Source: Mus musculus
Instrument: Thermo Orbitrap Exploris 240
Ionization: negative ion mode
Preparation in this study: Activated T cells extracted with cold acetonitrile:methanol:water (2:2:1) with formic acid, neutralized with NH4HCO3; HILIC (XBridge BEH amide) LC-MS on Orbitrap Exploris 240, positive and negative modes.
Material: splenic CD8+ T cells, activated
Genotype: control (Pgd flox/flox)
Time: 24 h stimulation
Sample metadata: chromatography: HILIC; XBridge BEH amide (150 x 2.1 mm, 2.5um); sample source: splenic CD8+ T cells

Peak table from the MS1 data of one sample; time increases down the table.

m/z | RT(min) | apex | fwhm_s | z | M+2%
441.070 | 8.17 | 1.1e5 | 14 | 1 | -
89.031 | 8.17 | 9.8e4 | 7 | - | -
129.031 | 8.17 | 9.5e4 | 11 | - | -
223.019 | 8.17 | 9.4e4 | 15 | - | -
222.012 | 8.17 | 8.6e4 | 19 | - | -
89.035 | 8.17 | 8.3e4 | 13 | - | -
89.068 | 8.17 | 7.9e4 | 9 | - | -
395.065 | 8.17 | 7.4e4 | 17 | - | -
707.183 | 8.17 | 7.3e4 | 8 | - | -
89.033 | 8.17 | 7.0e4 | 19 | - | -
423.060 | 8.17 | 6.8e4 | 9 | - | -
313.022 | 8.17 | 6.8e4 | 5 | - | -
374.086 | 8.17 | 6.5e4 | 19 | - | -
389.057 | 8.17 | 6.4e4 | 18 | - | -
89.034 | 8.17 | 6.1e4 | 18 | - | -
269.979 | 8.17 | 5.2e4 | 17 | - | -
89.047 | 8.17 | 4.9e4 | 17 | - | -
423.122 | 8.17 | 4.8e4 | 9 | - | -
341.035 | 8.17 | 4.8e4 | 11 | - | -
201.038 | 8.18 | 7.3e5 | 23 | 1 | -
189.046 | 8.18 | 2.7e5 | 23 | 1 | -
355.072 | 8.18 | 2.5e5 | 18 | 1 | -
157.012 | 8.18 | 2.1e5 | 24 | - | -
125.899 | 8.18 | 2.1e5 | 40 | - | -
179.056 | 8.18 | 1.8e5 | 22 | - | -
136.863 | 8.18 | 1.3e5 | 6 | - | -
180.041 | 8.18 | 1.1e5 | 9 | - | -
230.138 | 8.18 | 7.5e4 | 11 | - | -
211.009 | 8.18 | 6.7e4 | 15 | - | -
460.019 | 8.18 | 4.0e4 | 9 | - | -
369.067 | 8.18 | 4.0e4 | 10 | - | -
463.052 | 8.18 | 3.9e4 | 11 | - | -
479.047 | 8.18 | 3.8e4 | 21 | - | -
87.009 | 8.20 | 5.9e5 | 32 | - | -
177.957 | 8.20 | 3.9e5 | 25 | - | -
379.096 | 8.20 | 2.0e5 | 9 | 1 | -
409.060 | 8.20 | 8.0e4 | 29 | - | -
190.072 | 8.20 | 7.9e4 | 8 | - | -
188.093 | 8.20 | 7.4e4 | 8 | - | -
146.908 | 8.20 | 6.5e4 | 68 | - | -
98.025 | 8.20 | 6.2e4 | 23 | - | -
86.025 | 8.20 | 5.9e4 | 20 | - | -
725.194 | 8.20 | 4.9e4 | 16 | - | -
287.036 | 8.20 | 4.7e4 | 34 | - | -
202.079 | 8.22 | 5.7e5 | 21 | - | -
373.083 | 8.22 | 4.4e5 | 18 | - | -
235.045 | 8.22 | 1.5e5 | 17 | - | -
703.212 | 8.22 | 1.2e5 | 8 | 1 | -
263.094 | 8.22 | 1.1e5 | 14 | 1 | -
129.019 | 8.22 | 8.8e4 | 9 | - | -
174.956 | 8.22 | 8.4e4 | 19 | - | -
114.936 | 8.22 | 8.3e4 | 17 | - | -
140.986 | 8.22 | 8.1e4 | 61 | - | -
463.115 | 8.22 | 7.3e4 | 12 | - | -
111.020 | 8.22 | 6.3e4 | 9 | - | -
353.096 | 8.22 | 5.9e4 | 10 | - | -
217.035 | 8.22 | 4.9e4 | 11 | - | -
76.779 | 8.22 | 4.0e4 | 5 | - | -
667.191 | 8.22 | 3.6e4 | 13 | - | -
229.135 | 8.23 | 4.8e5 | 13 | - | -
130.051 | 8.23 | 4.8e5 | 8 | 1 | -
685.201 | 8.23 | 4.1e5 | 42 | 1 | 9
227.693 | 8.23 | 3.6e5 | 11 | - | -
243.081 | 8.23 | 1.9e5 | 9 | - | -
227.690 | 8.23 | 1.8e5 | 7 | - | -
273.125 | 8.23 | 1.7e5 | 12 | 1 | -
251.059 | 8.23 | 1.3e5 | 50 | - | -
287.058 | 8.23 | 1.2e5 | 7 | - | -
201.088 | 8.23 | 1.2e5 | 9 | - | -
163.018 | 8.23 | 1.2e5 | 9 | - | -
570.213 | 8.23 | 1.0e5 | 8 | 1 | -
142.051 | 8.23 | 8.7e4 | 7 | - | -
268.888 | 8.23 | 7.2e4 | 21 | - | -
458.021 | 8.23 | 5.7e4 | 11 | - | -
399.058 | 8.23 | 4.0e4 | 20 | - | -
103.040 | 8.25 | 5.8e5 | 13 | - | -
201.058 | 8.25 | 3.2e5 | 7 | - | -
307.101 | 8.25 | 9.8e4 | 6 | - | -
552.202 | 8.25 | 6.6e4 | 9 | - | -
217.108 | 8.25 | 5.1e4 | 10 | - | -
329.094 | 8.25 | 4.0e4 | 20 | - | -
316.121 | 8.27 | 5.3e5 | 8 | 1 | -
155.010 | 8.27 | 1.5e5 | 12 | - | -
315.125 | 8.27 | 1.4e5 | 7 | - | -
218.096 | 8.27 | 1.0e5 | 4 | - | -
218.109 | 8.27 | 8.5e4 | 12 | - | -
116.035 | 8.27 | 4.7e4 | 7 | - | -
234.049 | 8.27 | 4.4e4 | 12 | - | -
114.056 | 8.27 | 4.1e4 | 102 | - | -
262.098 | 8.27 | 4.0e4 | 17 | - | -
254.080 | 8.28 | 6.2e5 | 10 | 1 | 36
132.868 | 8.28 | 4.7e5 | 40 | - | -
318.029 | 8.28 | 1.5e5 | 10 | - | -
509.146 | 8.28 | 1.2e5 | 10 | 2 | -
286.091 | 8.28 | 8.6e4 | 11 | - | -
200.061 | 8.28 | 5.3e4 | 9 | - | -
276.062 | 8.28 | 4.8e4 | 13 | - | -
88.041 | 8.30 | 5.4e5 | 12 | - | -
353.966 | 8.30 | 5.4e4 | 9 | - | -
240.085 | 8.30 | 5.1e4 | 13 | - | -
281.099 | 8.32 | 2.2e5 | 9 | 1 | -
322.077 | 8.32 | 1.1e5 | 10 | - | -
300.106 | 8.32 | 6.7e4 | 9 | - | -
445.199 | 8.32 | 5.8e4 | 9 | - | -
146.082 | 8.32 | 5.1e4 | 11 | - | -
219.101 | 8.32 | 4.7e4 | 11 | - | -
351.968 | 8.32 | 4.3e4 | 9 | - | -
364.122 | 8.32 | 3.9e4 | 9 | - | -
392.067 | 8.32 | 3.7e4 | 7 | - | -
218.113 | 8.34 | 4.0e4 | 11 | - | -
105.019 | 8.34 | 3.8e4 | 21 | - | -
370.135 | 8.36 | 2.6e5 | 7 | 1 | -
194.046 | 8.36 | 8.3e4 | 11 | - | -
146.046 | 8.36 | 4.5e4 | 11 | - | -
119.035 | 8.38 | 3.6e5 | 23 | - | -
225.065 | 8.38 | 6.5e4 | 15 | - | -
285.086 | 8.38 | 5.7e4 | 16 | - | -
165.075 | 8.40 | 5.3e5 | 9 | 1 | -
216.088 | 8.40 | 3.7e5 | 15 | 1 | -
173.008 | 8.40 | 4.7e4 | 8 | - | -
248.925 | 8.40 | 3.9e4 | 8 | - | -
132.868 | 8.41 | 5.5e5 | 8 | - | -
134.865 | 8.41 | 4.8e5 | 8 | - | -
101.024 | 8.41 | 2.4e5 | 38 | - | -
182.964 | 8.41 | 6.2e4 | 24 | - | -
326.018 | 8.41 | 3.9e4 | 16 | - | -
147.045 | 8.43 | 8.1e5 | 20 | 1 | -
188.972 | 8.43 | 7.9e4 | 19 | - | -
155.874 | 8.43 | 7.6e4 | 64 | - | -
271.070 | 8.43 | 7.2e4 | 16 | - | -
84.991 | 8.43 | 6.9e4 | 56 | - | -
202.987 | 8.45 | 1.4e5 | 26 | - | -
232.059 | 8.45 | 9.2e4 | 16 | 1 | -
204.064 | 8.45 | 4.5e4 | 29 | - | -
127.001 | 8.47 | 4.4e5 | 16 | - | -
136.007 | 8.47 | 1.8e5 | 10 | - | -
299.936 | 8.47 | 4.4e4 | 19 | - | -
340.032 | 8.47 | 4.1e4 | 26 | - | -
212.023 | 8.49 | 1.2e5 | 8 | - | -
187.010 | 8.49 | 5.3e4 | 27 | - | -
297.939 | 8.49 | 3.7e4 | 22 | - | -
141.017 | 8.51 | 8.1e5 | 14 | - | -
90.028 | 8.51 | 5.7e5 | 5 | - | -
125.900 | 8.51 | 5.3e5 | 20 | - | -
160.062 | 8.53 | 4.8e5 | 10 | 1 | -
130.087 | 8.53 | 1.2e5 | 6 | - | -
208.935 | 8.53 | 3.9e4 | 35 | - | -
196.994 | 8.55 | 9.1e4 | 32 | - | -
246.075 | 8.55 | 7.6e4 | 28 | - | -
194.906 | 8.58 | 1.6e5 | 32 | - | -
116.035 | 8.58 | 9.9e4 | 14 | - | -
170.833 | 8.60 | 2.4e5 | 21 | 1 | 46
144.067 | 8.60 | 2.0e5 | 11 | - | -
168.836 | 8.60 | 1.5e5 | 17 | - | -
142.051 | 8.60 | 9.3e4 | 13 | - | -
116.973 | 8.60 | 4.1e4 | 20 | - | -
176.056 | 8.64 | 5.6e4 | 10 | - | -
174.829 | 8.64 | 4.3e4 | 16 | - | -
75.009 | 8.66 | 2.1e5 | 22 | - | -
74.025 | 8.66 | 5.3e4 | 50 | - | -
198.075 | 8.66 | 4.4e4 | 21 | - | -
102.020 | 8.70 | 6.5e5 | 11 | 1 | -
119.035 | 8.70 | 3.3e5 | 39 | - | -
126.020 | 8.70 | 8.5e4 | 13 | - | -
134.865 | 8.72 | 7.1e5 | 25 | - | -
136.863 | 8.72 | 1.9e5 | 39 | - | -
144.030 | 8.72 | 1.7e5 | 16 | 1 | -
89.026 | 8.72 | 9.7e4 | 6 | - | -
246.981 | 8.72 | 3.7e4 | 18 | - | -
204.971 | 8.74 | 8.9e4 | 21 | - | -
228.932 | 8.74 | 5.3e4 | 22 | - | -
154.947 | 8.74 | 4.3e4 | 34 | - | -
94.981 | 8.76 | 6.1e5 | 52 | - | -
172.958 | 8.76 | 2.1e5 | 29 | - | -
99.006 | 8.76 | 2.0e5 | 20 | - | -
188.939 | 8.76 | 1.4e5 | 22 | - | -
181.009 | 8.76 | 7.4e4 | 21 | - | -
204.913 | 8.76 | 6.3e4 | 21 | - | -
283.164 | 8.76 | 4.0e4 | 12 | - | -
270.943 | 8.76 | 3.9e4 | 21 | - | -
100.986 | 8.76 | 3.8e4 | 18 | - | -
157.025 | 8.78 | 5.0e4 | 8 | - | -
233.078 | 8.78 | 3.8e4 | 20 | 1 | -
182.032 | 8.80 | 7.9e4 | 10 | - | -
121.030 | 8.82 | 4.9e5 | 14 | - | -
232.020 | 8.82 | 1.7e5 | 5 | - | -
211.001 | 8.82 | 1.2e5 | 9 | - | -
190.010 | 8.82 | 7.5e4 | 4 | - | -
255.982 | 8.82 | 7.3e4 | 4 | - | -
132.868 | 8.83 | 7.3e5 | 44 | - | -
130.085 | 8.83 | 8.4e4 | 13 | - | -
323.024 | 8.83 | 5.8e4 | 4 | - | -
217.083 | 8.83 | 4.0e4 | 10 | - | -
306.049 | 8.85 | 1.6e5 | 48 | - | -
263.899 | 8.85 | 1.1e5 | 6 | - | -
261.902 | 8.85 | 7.9e4 | 32 | - | -
308.045 | 8.85 | 5.7e4 | 48 | - | -
265.897 | 8.85 | 4.0e4 | 9 | - | -
313.042 | 8.85 | 3.6e4 | 47 | - | -
123.902 | 8.87 | 7.9e5 | 20 | - | -
384.114 | 8.87 | 4.7e4 | 9 | - | -
213.186 | 8.87 | 4.5e4 | 272 | - | -
180.957 | 8.87 | 4.3e4 | 61 | - | -
322.042 | 8.87 | 3.9e4 | 9 | - | -
131.084 | 8.87 | 3.7e4 | 44 | - | -
581.109 | 8.88 | 2.7e5 | 11 | 1 | 8
446.057 | 8.88 | 1.4e5 | 12 | - | -
311.044 | 8.88 | 8.3e4 | 50 | - | -
641.091 | 8.88 | 6.6e4 | 34 | 1 | 19
424.066 | 8.88 | 6.1e4 | 9 | - | -
227.961 | 8.90 | 6.1e5 | 9 | 1 | 3
202.079 | 8.90 | 2.3e5 | 12 | - | -
227.693 | 8.90 | 1.7e5 | 8 | - | -
73.030 | 8.90 | 1.2e5 | 21 | - | -
320.044 | 8.90 | 9.2e4 | 9 | - | -
89.026 | 8.90 | 9.0e4 | 14 | - | -
225.934 | 8.90 | 8.0e4 | 9 | - | -
732.134 | 8.90 | 7.5e4 | 9 | 1 | -
281.112 | 8.90 | 6.1e4 | 39 | 1 | -
315.050 | 8.90 | 5.9e4 | 11 | - | -
228.961 | 8.90 | 5.7e4 | 10 | - | -
216.968 | 8.90 | 5.4e4 | 7 | - | -
316.865 | 8.90 | 4.4e4 | 9 | - | -
225.966 | 8.90 | 3.9e4 | 7 | - | -
430.083 | 8.92 | 7.8e5 | 11 | 1 | 2
295.034 | 8.92 | 2.7e5 | 11 | 1 | 7
147.947 | 8.92 | 1.5e5 | 31 | - | -
196.023 | 8.92 | 5.5e4 | 7 | - | -
196.073 | 8.93 | 2.4e5 | 20 | 1 | -
597.084 | 8.93 | 8.2e4 | 11 | - | -
667.191 | 8.93 | 6.5e4 | 12 | 1 | -
179.038 | 8.93 | 6.1e4 | 26 | - | -
185.155 | 8.93 | 5.4e4 | 291 | - | -
241.217 | 8.93 | 5.1e4 | 195 | - | -
146.046 | 8.95 | 5.8e5 | 5 | - | -
362.119 | 8.95 | 1.5e5 | 12 | 1 | -
283.264 | 8.95 | 1.1e5 | 270 | - | -
344.046 | 8.95 | 7.3e4 | 28 | - | -
114.936 | 8.95 | 6.1e4 | 84 | - | -
129.041 | 8.95 | 5.6e4 | 11 | - | -
488.042 | 8.95 | 5.0e4 | 21 | - | -
123.902 | 8.97 | 7.8e5 | 4 | - | -
227.691 | 8.97 | 1.4e5 | 5 | - | -
157.123 | 8.97 | 1.0e5 | 274 | - | -
297.070 | 8.97 | 3.6e4 | 11 | - | -
302.001 | 8.98 | 1.8e5 | 30 | - | -
213.013 | 8.98 | 6.5e4 | 31 | - | -
236.079 | 8.98 | 4.5e4 | 18 | - | -
372.104 | 8.98 | 3.6e4 | 14 | - | -
76.970 | 9.00 | 9.0e4 | 73 | - | -
452.066 | 9.02 | 7.6e4 | 18 | 1 | -
256.236 | 9.02 | 6.0e4 | 196 | - | -
301.042 | 9.03 | 2.5e5 | 31 | 1 | -
337.019 | 9.03 | 5.8e4 | 29 | 1 | -
243.062 | 9.05 | 5.0e5 | 15 | 1 | -
150.017 | 9.07 | 3.3e5 | 65 | 1 | -
187.991 | 9.07 | 6.0e4 | 32 | - | -
301.051 | 9.07 | 4.6e4 | 93 | - | -
123.902 | 9.09 | 7.6e5 | 13 | - | -
260.023 | 9.09 | 6.0e4 | 27 | - | -
212.018 | 9.10 | 5.3e4 | 64 | - | -
317.016 | 9.10 | 4.4e4 | 24 | - | -
146.046 | 9.14 | 5.6e5 | 19 | - | -
185.994 | 9.14 | 1.9e5 | 61 | 1 | -
134.865 | 9.16 | 6.7e5 | 4 | - | -
136.863 | 9.18 | 1.9e5 | 56 | - | -
171.139 | 9.18 | 1.7e5 | 294 | - | -
323.024 | 9.18 | 8.8e4 | 24 | 1 | -
102.020 | 9.19 | 2.1e5 | 12 | - | -
132.030 | 9.25 | 4.2e5 | 27 | 1 | -
265.075 | 9.25 | 2.2e5 | 261 | - | -
232.020 | 9.25 | 2.0e5 | 53 | - | -
199.170 | 9.25 | 1.5e5 | 308 | - | -
255.982 | 9.25 | 1.0e5 | 44 | 1 | -
105.019 | 9.25 | 7.6e4 | 27 | - | -
123.902 | 9.26 | 7.1e5 | 7 | - | -
94.981 | 9.26 | 6.2e5 | 19 | - | -
112.986 | 9.26 | 4.1e5 | 39 | - | -
151.061 | 9.26 | 4.0e5 | 7 | - | -
148.044 | 9.26 | 3.5e5 | 4 | - | -
190.010 | 9.26 | 1.1e5 | 45 | - | -
134.865 | 9.28 | 6.7e5 | 18 | - | -
227.202 | 9.30 | 9.6e4 | 316 | - | -
280.104 | 9.32 | 1.7e5 | 22 | 1 | -
382.116 | 9.32 | 8.2e4 | 27 | - | -
277.129 | 9.32 | 4.0e4 | 106 | - | -
168.836 | 9.34 | 8.2e4 | 43 | - | -
283.164 | 9.34 | 5.9e4 | 18 | - | -
259.119 | 9.34 | 5.5e4 | 116 | - | -
177.077 | 9.34 | 5.0e4 | 133 | - | -
342.095 | 9.34 | 4.6e4 | 26 | - | -
211.082 | 9.34 | 4.3e4 | 25 | - | -
246.028 | 9.34 | 3.6e4 | 51 | - | -
151.061 | 9.35 | 5.6e5 | 12 | 1 | -
212.090 | 9.35 | 3.6e5 | 33 | 1 | -
170.833 | 9.35 | 1.3e5 | 43 | 1 | 44
119.017 | 9.37 | 2.4e5 | 49 | - | -
349.124 | 9.37 | 9.4e4 | 53 | - | -
226.075 | 9.37 | 4.0e4 | 32 | - | -
170.080 | 9.39 | 1.0e5 | 34 | - | -
194.906 | 9.39 | 6.0e4 | 44 | - | -
207.976 | 9.39 | 5.0e4 | 46 | - | -
187.038 | 9.39 | 4.3e4 | 22 | - | -
123.902 | 9.43 | 7.0e5 | 6 | - | -
115.077 | 9.43 | 7.9e4 | 250 | - | -
256.059 | 9.43 | 6.3e4 | 27 | - | -
172.958 | 9.45 | 1.3e5 | 43 | - | -
125.900 | 9.47 | 4.7e5 | 31 | - | -
204.913 | 9.49 | 3.7e4 | 28 | - | -
129.039 | 9.51 | 5.1e5 | 8 | - | -
149.945 | 9.53 | 8.5e4 | 84 | - | -
196.994 | 9.53 | 6.2e4 | 35 | - | -
130.091 | 9.53 | 4.0e4 | 19 | - | -
236.879 | 9.53 | 3.6e4 | 65 | - | -
188.939 | 9.55 | 8.6e4 | 27 | - | -
204.971 | 9.55 | 4.8e4 | 28 | - | -
94.981 | 9.57 | 5.5e5 | 12 | - | -
227.691 | 9.57 | 2.2e5 | 5 | - | -
227.694 | 9.57 | 7.9e4 | 10 | - | -
181.009 | 9.59 | 5.1e4 | 37 | - | -
230.047 | 9.61 | 8.5e4 | 18 | - | -
299.068 | 9.61 | 5.5e4 | 28 | - | -
179.038 | 9.63 | 8.1e4 | 58 | - | -
188.036 | 9.63 | 4.6e4 | 24 | - | -
94.981 | 9.70 | 4.7e5 | 12 | - | -
247.843 | 9.70 | 7.6e4 | 90 | - | -
255.233 | 9.71 | 2.9e5 | 305 | - | -
123.902 | 9.73 | 7.0e5 | 9 | - | -
87.020 | 9.73 | 5.2e4 | 25 | - | -
211.001 | 9.73 | 4.3e4 | 15 | - | -
301.042 | 9.77 | 2.2e5 | 17 | 1 | -
103.957 | 9.77 | 6.9e4 | 88 | - | -
337.019 | 9.77 | 4.5e4 | 30 | - | -
113.024 | 9.79 | 9.3e4 | 8 | - | -
245.845 | 9.79 | 8.0e4 | 88 | - | -
452.066 | 9.79 | 5.2e4 | 16 | 1 | -
317.016 | 9.79 | 3.7e4 | 18 | - | -
265.897 | 9.81 | 3.8e4 | 18 | - | -
123.902 | 9.86 | 6.7e5 | 9 | - | -
132.868 | 9.86 | 6.3e5 | 17 | - | -
263.899 | 9.86 | 9.8e4 | 17 | - | -
261.902 | 9.86 | 7.0e4 | 19 | - | -
216.062 | 9.86 | 4.4e4 | 18 | - | -
267.091 | 9.86 | 4.3e4 | 161 | - | -
136.863 | 9.88 | 1.5e5 | 6 | - | -
686.205 | 9.88 | 7.5e4 | 23 | 1 | -
488.042 | 9.90 | 3.9e4 | 18 | - | -
156.912 | 9.90 | 3.8e4 | 109 | - | -
71.014 | 9.92 | 3.0e5 | 10 | - | -
128.031 | 9.92 | 2.5e5 | 14 | - | -
240.970 | 9.94 | 3.3e5 | 55 | - | -
244.965 | 9.94 | 1.3e5 | 47 | - | -
308.087 | 9.95 | 1.1e5 | 11 | - | -
182.032 | 9.95 | 3.9e4 | 15 | - | -
269.088 | 9.95 | 3.7e4 | 23 | - | -
180.067 | 9.97 | 8.1e5 | 4 | - | -
227.691 | 9.97 | 1.9e5 | 7 | - | -
176.093 | 9.97 | 4.4e4 | 22 | - | -
123.902 | 9.99 | 6.7e5 | 14 | - | -
509.146 | 9.99 | 1.6e5 | 16 | - | -
136.863 | 9.99 | 1.3e5 | 9 | - | -
227.932 | 9.99 | 8.2e4 | 14 | - | -
286.025 | 9.99 | 6.9e4 | 21 | - | -
242.966 | 10.01 | 1.8e5 | 54 | 1 | -
128.041 | 10.01 | 1.5e5 | 7 | - | -
134.866 | 10.01 | 1.4e5 | 9 | - | -
128.028 | 10.01 | 1.0e5 | 13 | - | -
142.020 | 10.01 | 7.1e4 | 79 | - | -
459.122 | 10.01 | 4.5e4 | 19 | - | -
210.038 | 10.03 | 5.6e5 | 28 | 1 | -
424.066 | 10.03 | 9.7e4 | 20 | 1 | -
216.968 | 10.03 | 9.1e4 | 13 | - | -
575.092 | 10.03 | 4.9e4 | 13 | 1 | -
226.012 | 10.03 | 4.9e4 | 27 | - | -
408.089 | 10.03 | 3.9e4 | 18 | 1 | -
430.083 | 10.05 | 5.6e5 | 22 | 1 | 3
202.079 | 10.05 | 2.4e5 | 23 | - | -
581.109 | 10.05 | 1.7e5 | 22 | 1 | -
308.090 | 10.05 | 1.4e5 | 12 | - | -
308.111 | 10.05 | 1.4e5 | 22 | - | -
225.934 | 10.05 | 1.3e5 | 14 | - | -
446.057 | 10.05 | 1.2e5 | 22 | 1 | -
509.647 | 10.05 | 7.1e4 | 29 | - | -
308.082 | 10.05 | 6.7e4 | 18 | - | -
597.084 | 10.05 | 5.7e4 | 19 | 1 | -
218.966 | 10.05 | 4.4e4 | 10 | - | -
732.135 | 10.05 | 4.3e4 | 19 | 1 | -
101.061 | 10.05 | 4.3e4 | 16 | - | -
226.003 | 10.05 | 3.6e4 | 11 | - | -
236.971 | 10.07 | 8.5e4 | 58 | - | -
518.130 | 10.07 | 4.2e4 | 15 | - | -
227.961 | 10.09 | 3.0e5 | 16 | 1 | -
295.034 | 10.09 | 2.4e5 | 22 | - | -
227.693 | 10.09 | 2.1e5 | 10 | - | -
610.148 | 10.09 | 5.1e4 | 20 | 1 | -
77.025 | 10.09 | 4.9e4 | 13 | - | -
128.039 | 10.11 | 4.9e5 | 10 | 1 | 89
128.043 | 10.11 | 9.1e4 | 13 | - | -
128.040 | 10.13 | 2.0e5 | 12 | 1 | -
308.108 | 10.13 | 1.1e5 | 17 | - | -
